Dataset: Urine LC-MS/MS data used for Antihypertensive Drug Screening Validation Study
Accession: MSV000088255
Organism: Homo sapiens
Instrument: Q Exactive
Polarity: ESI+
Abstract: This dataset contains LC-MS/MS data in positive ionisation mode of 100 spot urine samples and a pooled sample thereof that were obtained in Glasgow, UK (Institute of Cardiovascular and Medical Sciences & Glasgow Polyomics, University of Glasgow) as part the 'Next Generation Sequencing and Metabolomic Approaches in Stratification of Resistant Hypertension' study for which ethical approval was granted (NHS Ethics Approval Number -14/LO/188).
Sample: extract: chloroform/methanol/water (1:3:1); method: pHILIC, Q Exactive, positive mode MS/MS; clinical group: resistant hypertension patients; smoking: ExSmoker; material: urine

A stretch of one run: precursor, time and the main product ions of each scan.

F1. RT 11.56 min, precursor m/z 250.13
  65.0386,43
  69.0340,41
  70.0649,68
  81.0336,271
  87.0441,192
  98.0602,246
  111.0442,37
  144.8887,30
  145.0692,33
  150.0915,33
  160.9668,49
  166.0872,33
  184.0966,51
  219.1735,35
  232.1194,999
  250.1267,53

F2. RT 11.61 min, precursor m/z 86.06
  57.0336,999
  58.0655,485
  71.0605,448
  82.9000,191
  86.0596,924

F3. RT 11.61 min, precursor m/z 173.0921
  56.0500,203
  68.0496,74
  70.0651,401
  72.0447,189
  80.0491,33
  81.0696,82
  82.0653,132
  83.0599,123
  86.0596,95
  86.0960,38
  109.0644,88
  109.0763,74
  110.0597,37
  114.0553,203
  127.0861,962
  132.0651,123
  137.0593,40
  173.0923,999

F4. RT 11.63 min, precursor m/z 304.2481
  53.0024,55
  55.0547,103
  67.0544,12
  69.0700,745
  71.0492,11
  83.0851,27
  84.0444,24
  96.0684,21
  111.1164,999
  126.0742,10
  171.0774,28
  172.0807,46
  199.1684,145

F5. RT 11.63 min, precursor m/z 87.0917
  53.0390,114
  58.0655,63
  70.0650,999
  87.0919,144

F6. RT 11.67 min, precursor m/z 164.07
  56.0501,20
  58.0655,29
  60.0447,79
  68.0496,45
  69.0335,30
  77.0083,26
  80.0491,42
  82.0138,81
  88.9767,20
  100.0242,999
  100.0754,22
  110.0597,35
  118.0348,702
  118.0860,30
  123.0402,190
  141.0512,126
  146.0821,30
  147.0481,39

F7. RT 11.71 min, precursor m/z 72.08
  55.0547,213
  56.0497,19
  57.0578,115
  72.0810,999

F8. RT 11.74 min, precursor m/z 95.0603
  53.9978,999
  54.0343,453
  68.0496,147
  81.8984,31
  95.0601,746

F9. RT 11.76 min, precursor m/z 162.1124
  55.0547,19
  57.0336,37
  57.0702,83
  58.0655,22
  59.0730,13
  60.0811,97
  65.0387,14
  67.0545,210
  71.0492,18
  85.0288,73
  85.0651,427
  98.0961,77
  100.1115,11
  101.0598,15
  102.0908,84
  103.0385,123
  116.1067,407
  162.1119,999

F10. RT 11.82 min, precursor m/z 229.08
  68.0495,31
  70.0654,999
  86.0602,36
  132.0650,137
  229.0808,12

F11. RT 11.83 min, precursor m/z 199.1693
  53.0027,72
  55.0543,118
  56.9651,20
  69.0701,999
  83.0851,36
  100.0565,18
  111.1165,697
  158.9579,21

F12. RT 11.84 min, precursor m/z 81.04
  53.9979,245
  54.0343,999
  54.9336,25
  71.0339,24

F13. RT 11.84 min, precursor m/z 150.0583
  51.9862,12
  58.9953,139
  61.0108,26
  62.9900,25
  71.0617,15
  73.0283,82
  77.0051,101
  86.0597,33
  87.0265,28
  89.0054,22
  94.0650,78
  105.0008,999
  106.8800,15
  116.0913,15
  122.0598,145
  133.0319,451
  150.0551,148

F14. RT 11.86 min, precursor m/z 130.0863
  51.0376,21
  53.0026,23
  56.0498,999
  57.0700,29
  60.0443,22
  67.0544,27
  69.0335,34
  70.0649,33
  71.0492,39
  74.0964,47
  84.0444,329
  84.0809,371
  85.0844,57
  95.0495,30
  112.0756,348
  130.0868,113

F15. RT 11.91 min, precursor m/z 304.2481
  53.0024,50
  55.0547,121
  69.0700,728
  71.0492,26
  83.0858,14
  111.1164,999
  199.1686,109

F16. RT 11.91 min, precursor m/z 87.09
  53.0390,118
  58.0656,69
  70.0649,999
  87.0919,150

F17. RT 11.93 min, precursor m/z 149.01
  59.0493,49
  62.9293,492
  73.0649,156
  108.0559,48
  121.9654,46
  125.9974,999

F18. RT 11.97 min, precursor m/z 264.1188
  57.0336,21
  72.0445,17
  73.0282,17
  87.0549,31
  90.0548,434
  132.0766,999
  264.1198,543

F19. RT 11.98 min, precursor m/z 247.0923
  55.0183,104
  56.0498,105
  72.0445,30
  73.0282,112
  84.0444,999
  84.0810,127
  100.0392,132
  101.0230,154
  118.0494,231
  124.0867,106
  130.0500,487
  138.0550,257
  156.0667,27
  166.0508,96
  184.0611,95
  205.0685,77
  206.0716,204
  212.0549,106

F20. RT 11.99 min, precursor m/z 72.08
  53.0389,10
  55.0547,225
  56.0497,17
  57.0578,121
  72.0810,999

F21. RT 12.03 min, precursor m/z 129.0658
  56.0499,111
  83.0606,999
  129.0653,204

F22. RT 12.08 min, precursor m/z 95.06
  53.9977,887
  54.0343,499
  68.0496,195
  95.0600,999

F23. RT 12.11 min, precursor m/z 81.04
  53.9978,340
  54.0343,999

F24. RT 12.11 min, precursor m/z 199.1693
  53.0027,50
  53.0389,17
  55.0548,162
  56.9651,34
  69.0700,999
  70.0655,23
  74.0958,19
  83.0858,26
  111.1164,658
  135.0083,25
  135.8380,28
  158.1550,24

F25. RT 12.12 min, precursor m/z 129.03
  56.0498,121
  83.0607,999

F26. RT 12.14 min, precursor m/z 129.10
  56.0498,117
  83.0606,999

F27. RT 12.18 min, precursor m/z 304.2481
  53.0027,51
  55.0547,111
  69.0700,778
  71.0492,16
  83.0851,30
  111.1163,999
  199.1681,128

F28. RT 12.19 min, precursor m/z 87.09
  53.0390,118
  58.0656,67
  70.0650,999
  87.0920,164

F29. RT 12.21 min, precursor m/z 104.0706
  57.0337,133
  58.0656,999
  62.9819,46
  86.0596,106
  104.0701,218

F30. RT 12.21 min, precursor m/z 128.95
  56.0498,128
  83.0599,999

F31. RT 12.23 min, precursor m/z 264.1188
  57.0336,19
  73.0283,84
  85.0285,29
  87.0549,24
  90.0548,434
  132.0766,999
  264.1198,684

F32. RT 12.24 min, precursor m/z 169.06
  72.0444,43
  95.0600,44
  97.0756,36
  100.0753,999
  123.0547,450
  124.0368,31
  125.0718,39
  128.9540,416
  141.1163,34
  151.0480,325
  152.0320,183
  169.0601,131

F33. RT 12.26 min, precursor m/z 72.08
  53.0389,5
  55.0547,231
  56.0497,25
  57.0574,105
  72.0810,999

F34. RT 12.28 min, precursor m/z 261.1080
  53.0217,12
  56.0498,99
  60.0809,12
  68.0496,11
  83.0607,908
  84.0444,52
  86.0604,23
  129.0653,999
  132.0651,77
  144.0455,25
  160.0756,68
  173.9921,15
  198.0907,13
  202.0849,49
  219.9976,16
  234.9358,14
  243.0971,51
  261.1084,295

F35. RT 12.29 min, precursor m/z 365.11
  51.9886,37
  169.8069,47
  185.0431,499
  203.0523,999
  226.7701,50

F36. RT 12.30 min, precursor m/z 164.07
  64.9790,18
  82.0138,28
  84.8889,19
  100.0241,999
  100.0754,21
  118.0348,648
  123.0405,133
  123.9596,20
  141.0512,52
  152.0516,24

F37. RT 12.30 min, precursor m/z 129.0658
  56.0499,115
  83.0600,999
  129.0654,205

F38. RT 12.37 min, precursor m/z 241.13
  56.0497,22
  58.0655,27
  83.0600,195
  93.0444,154
  95.0600,35
  110.0717,999
  111.0553,36
  122.0712,134
  152.0818,21
  164.0815,100
  170.0929,251
  180.0768,25
  181.1080,76
  192.0776,24
  200.0406,39
  212.1017,27
  224.1022,415
  241.1283,99

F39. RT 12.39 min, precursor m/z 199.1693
  53.0026,75
  53.0389,13
  55.0547,153
  68.0007,14
  69.0700,999
  71.0492,32
  83.0858,19
  111.1163,698
  175.0088,15

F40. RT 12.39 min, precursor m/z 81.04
  53.9977,258
  54.0343,999
  63.9375,36

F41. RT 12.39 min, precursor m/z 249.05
  56.0497,35
  57.9871,22
  58.9953,563
  76.0394,68
  86.9894,100
  88.0212,19
  88.0393,36
  100.0214,759
  116.0165,271
  128.0163,17
  144.0111,72
  146.0267,212
  157.0422,31
  162.0219,113
  191.0416,224
  203.0473,999
  246.7324,19
  249.0534,96

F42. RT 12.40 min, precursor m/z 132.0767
  55.0295,23
  72.0554,84
  86.0604,160
  87.0556,31
  88.0753,31
  90.0547,999
  100.9933,19
  107.9516,23
  115.0507,26
  132.0764,740

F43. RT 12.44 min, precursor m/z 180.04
  53.0389,35
  56.9652,999
  72.0445,18
  74.9753,14
  80.9479,22
  85.0286,35
  97.0285,14
  97.9908,102
  105.0334,153
  116.0023,156
  134.0125,38

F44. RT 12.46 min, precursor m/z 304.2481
  53.0024,72
  55.0545,99
  69.0700,741
  71.0492,16
  83.0851,29
  111.1164,999
  199.1686,122

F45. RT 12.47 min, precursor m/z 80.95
  53.9979,364
  54.0343,999
  69.9793,34
  80.9479,182

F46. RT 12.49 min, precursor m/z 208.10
  56.0498,696
  59.0493,30
  64.0010,29
  74.0238,184
  74.0601,137
  74.9611,32
  89.0420,57
  102.0546,999
  162.0551,81
  208.1014,40

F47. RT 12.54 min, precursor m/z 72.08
  53.0389,6
  55.0547,225
  56.0497,8
  57.0578,113
  72.0810,999

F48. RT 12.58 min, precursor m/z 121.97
  80.9478,999
  81.0446,65
  95.0599,604
  110.1352,53

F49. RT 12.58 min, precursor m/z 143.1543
  55.0544,167
  56.0497,30
  58.0656,169
  60.9579,22
  70.0649,19
  72.0805,819
  86.0961,201
  98.0960,29
  100.1125,999
  101.0704,16
  125.0705,26
  126.0218,73
  143.1544,41

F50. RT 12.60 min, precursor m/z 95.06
  53.9978,999
  54.0343,431
  68.0491,56
  95.0601,449

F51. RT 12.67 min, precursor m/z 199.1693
  53.0026,104
  55.0547,183
  69.0700,999
  71.0492,23
  83.0858,26
  111.1174,718
  158.1530,30
  181.0734,24

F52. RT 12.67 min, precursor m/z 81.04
  53.9977,266
  54.0343,999

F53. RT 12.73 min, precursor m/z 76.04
  56.1502,50
  58.0655,999
  59.0730,544
  62.5470,52
  68.7120,55
  76.0394,137

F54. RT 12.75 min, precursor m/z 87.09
  53.0390,128
  58.0656,55
  70.0650,999
  87.0919,158

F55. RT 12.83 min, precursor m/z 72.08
  53.0389,7
  55.0547,229
  56.0498,22
  57.0578,125
  72.0810,999

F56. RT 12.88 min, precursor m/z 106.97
  60.0447,209
  61.0479,305
  62.9819,999
  89.0428,83

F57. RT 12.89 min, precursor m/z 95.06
  53.9977,999
  54.0343,550
  68.0496,97
  86.1172,32
  95.0600,539

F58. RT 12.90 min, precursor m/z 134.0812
  55.0183,327
  56.0499,260
  70.0649,179
  72.0810,999
  85.9137,23
  98.0600,612
  116.0711,117
  116.1067,38
  130.9537,27

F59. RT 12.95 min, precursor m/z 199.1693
  53.0026,89
  55.0548,144
  57.0700,27
  58.0806,12
  69.0699,999
  71.0492,14
  83.0851,20
  111.1172,555
  158.1549,25

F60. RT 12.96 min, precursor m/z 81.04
  53.9976,241
  54.0343,999

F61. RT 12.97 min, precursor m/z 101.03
  55.0293,273
  59.0606,999
  60.0443,101
  73.0395,25

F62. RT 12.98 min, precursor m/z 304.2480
  53.0024,61
  55.0544,124
  67.0544,10
  69.0700,819
  71.0492,25
  83.0851,30
  111.1165,999
  164.9301,33
  199.1682,114

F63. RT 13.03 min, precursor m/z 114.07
  86.0712,999
  104.0822,149

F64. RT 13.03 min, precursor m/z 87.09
  53.0390,116
  58.0656,70
  70.0649,999
  87.0918,154

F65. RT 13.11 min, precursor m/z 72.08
  55.0547,256
  56.0498,18
  57.0578,152
  72.0810,999

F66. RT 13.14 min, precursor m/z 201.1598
  55.0544,157
  60.0443,16
  60.0809,41
  70.0649,19
  71.0492,11
  72.0447,156
  83.0493,728
  94.9169,10
  100.0755,999
  119.8969,12
  142.0867,858
  148.9936,12
  201.1590,624

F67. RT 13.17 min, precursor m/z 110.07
  56.0498,147
  83.0600,740
  87.9516,58
  93.0445,382
  110.0719,999

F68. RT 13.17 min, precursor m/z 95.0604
  53.9977,999
  54.0342,600
  56.0736,43
  68.0496,84
  95.0601,849

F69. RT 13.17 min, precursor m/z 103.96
  50.9110,21
  58.0656,999
  62.9819,506
  83.0162,25
  86.0596,36

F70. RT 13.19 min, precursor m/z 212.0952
  53.0023,20
  58.0652,158
  59.0495,32
  70.0649,15
  72.0806,121
  88.0754,35
  90.0915,88
  123.0109,137
  141.0211,18
  168.0685,39
  212.0960,999

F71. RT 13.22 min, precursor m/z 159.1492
  55.0547,178
  70.0655,173
  72.0445,61
  72.0555,40
  72.0811,999
  83.0492,242
  86.0839,274
  98.0959,370
  100.0755,82
  115.1232,418
  116.1067,169
  118.0617,78
  142.1236,100
  159.1496,310

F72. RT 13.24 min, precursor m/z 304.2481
  53.0024,63
  55.0544,114
  69.0701,733
  71.0492,11
  83.0851,25
  111.1165,999
  199.1683,112

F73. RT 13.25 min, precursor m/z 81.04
  53.9977,282
  54.0343,999

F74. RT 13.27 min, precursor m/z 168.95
  62.9819,115
  95.0601,48
  100.0752,214
  123.0546,239
  126.0218,19
  128.9540,999
  158.0908,21
